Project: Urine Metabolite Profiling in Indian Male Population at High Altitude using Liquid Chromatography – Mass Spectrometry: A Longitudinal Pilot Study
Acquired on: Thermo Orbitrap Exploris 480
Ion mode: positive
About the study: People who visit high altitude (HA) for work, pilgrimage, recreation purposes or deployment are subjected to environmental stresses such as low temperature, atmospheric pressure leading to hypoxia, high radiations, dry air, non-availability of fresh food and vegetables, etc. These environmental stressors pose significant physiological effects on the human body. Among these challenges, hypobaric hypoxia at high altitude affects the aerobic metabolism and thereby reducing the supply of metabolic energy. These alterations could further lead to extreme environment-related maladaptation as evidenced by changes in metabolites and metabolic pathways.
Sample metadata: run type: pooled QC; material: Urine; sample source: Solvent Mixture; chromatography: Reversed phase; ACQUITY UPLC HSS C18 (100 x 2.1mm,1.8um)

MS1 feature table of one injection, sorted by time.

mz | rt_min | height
435.2235 | 6.73 | 2.2e6
299.1858 | 6.73 | 2.0e6
147.0765 | 6.75 | 1.6e7
515.1881 | 6.75 | 8.6e6
316.2122 | 6.75 | 5.2e6
261.1125 | 6.75 | 5.0e6
650.3752 | 6.75 | 4.5e6
324.1810 | 6.75 | 4.2e6
296.1861 | 6.75 | 3.9e6
279.1230 | 6.75 | 3.4e6
229.1227 | 6.75 | 3.2e6
310.1654 | 6.75 | 2.4e6
346.2594 | 6.75 | 2.2e6
340.2123 | 6.75 | 2.1e6
363.1592 | 6.75 | 2.1e6
338.1967 | 6.75 | 2.0e6
444.2236 | 6.77 | 1.5e7
356.1897 | 6.77 | 8.1e6
449.2323 | 6.77 | 7.6e6
226.3708 | 6.77 | 6.8e6
314.1966 | 6.77 | 4.6e6
303.1346 | 6.77 | 3.8e6
314.1790 | 6.77 | 2.4e6
233.1210 | 6.77 | 2.2e6
384.2249 | 6.79 | 1.2e7
142.1228 | 6.79 | 7.8e6
474.1977 | 6.79 | 7.6e6
360.2386 | 6.79 | 7.5e6
225.1601 | 6.79 | 6.9e6
226.1442 | 6.79 | 6.8e6
398.2544 | 6.79 | 4.9e6
306.1704 | 6.79 | 4.8e6
145.0610 | 6.79 | 4.7e6
309.1215 | 6.79 | 4.7e6
161.0599 | 6.79 | 2.9e6
473.2322 | 6.80 | 1.2e7
318.2280 | 6.80 | 6.7e6
308.1533 | 6.80 | 6.2e6
492.2447 | 6.80 | 4.3e6
476.2135 | 6.80 | 2.9e6
